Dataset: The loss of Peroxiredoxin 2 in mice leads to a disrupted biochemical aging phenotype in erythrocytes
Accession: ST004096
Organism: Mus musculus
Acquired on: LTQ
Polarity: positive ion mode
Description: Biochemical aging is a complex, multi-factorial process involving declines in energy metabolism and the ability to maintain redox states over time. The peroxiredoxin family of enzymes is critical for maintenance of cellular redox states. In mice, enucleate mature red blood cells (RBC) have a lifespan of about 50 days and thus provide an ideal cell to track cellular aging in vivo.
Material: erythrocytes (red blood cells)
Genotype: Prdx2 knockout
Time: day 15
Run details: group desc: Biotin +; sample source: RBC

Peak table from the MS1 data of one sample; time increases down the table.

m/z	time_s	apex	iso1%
936.4	37	7.6e3	-
624.6	37	7.6e3	-
716.5	37	4.8e4	38
155.0	37	3.6e4	-
582.7	37	3.6e4	-
852.5	37	3.1e4	-
800.5	37	3.0e4	43
495.8	37	2.7e4	-
192.0	37	2.4e4	-
430.8	37	2.3e4	-
650.6	37	2.3e4	-
684.6	37	1.7e4	-
612.6	37	1.4e4	-
707.7	37	1.4e4	-
954.4	37	9.7e3	-
776.3	37	7.4e3	-
564.6	38	5.0e4	43
818.5	38	4.0e4	24
512.6	38	3.8e4	-
802.5	38	2.8e4	-
833.8	38	2.6e4	-
374.6	38	2.3e4	-
657.1	38	2.1e4	-
904.4	38	1.9e4	-
360.0	38	1.6e4	-
255.1	38	1.6e4	-
830.1	38	1.6e4	-
919.6	38	1.5e4	-
875.5	38	1.5e4	-
773.5	38	1.5e4	-
786.4	38	1.4e4	-
604.4	38	1.2e4	-
900.5	38	1.2e4	-
688.8	38	1.1e4	67
140.1	38	8.0e3	-
598.6	38	7.0e4	20
666.6	38	6.8e4	13
798.4	38	6.2e4	-
648.6	38	6.1e4	28
834.5	38	5.8e4	31
632.6	38	5.7e4	33
866.4	38	5.2e4	35
732.5	38	4.5e4	-
580.6	38	4.4e4	33
664.4	38	4.3e4	44
814.4	38	3.5e4	37
799.8	38	3.4e4	-
245.0	38	3.3e4	-
868.4	38	3.0e4	-
882.4	38	2.9e4	48
526.6	38	2.9e4	-
596.5	38	2.8e4	-
748.4	38	2.7e4	-
902.4	38	2.6e4	60
680.5	38	2.6e4	-
816.4	38	2.4e4	-
528.5	38	2.1e4	-
605.3	38	2.1e4	-
740.6	38	1.9e4	-
673.5	38	1.8e4	-
808.6	38	1.8e4	78
870.5	38	1.7e4	-
908.6	38	1.6e4	-
657.5	38	1.5e4	-
691.6	38	1.5e4	-
824.6	38	1.4e4	84
572.8	38	1.4e4	-
892.6	38	1.4e4	-
554.5	38	1.3e4	-
910.4	38	1.2e4	-
756.5	38	1.2e4	-
898.3	38	1.1e4	-
790.5	38	1.1e4	-
726.6	38	1.0e4	-
950.3	38	1.0e4	-
843.6	38	1.0e4	-
758.0	38	1.0e4	-
968.5	38	9.7e3	-
679.5	38	9.5e3	-
742.9	38	8.8e3	-
807.5	38	8.5e3	-
938.4	38	7.2e3	-
730.4	38	6.3e4	-
276.9	38	6.2e4	-
328.8	38	5.9e4	-
594.5	38	5.5e4	23
700.5	38	5.1e4	-
428.7	38	5.0e4	16
442.6	38	4.9e4	-
614.0	38	4.8e4	-
360.8	38	4.6e4	-
734.6	38	3.7e4	38
784.4	38	3.2e4	-
886.5	38	3.1e4	-
836.4	38	3.0e4	-
706.6	38	2.9e4	-
292.9	38	2.8e4	-
344.1	38	2.8e4	-
444.7	38	2.8e4	-
768.5	38	2.8e4	-
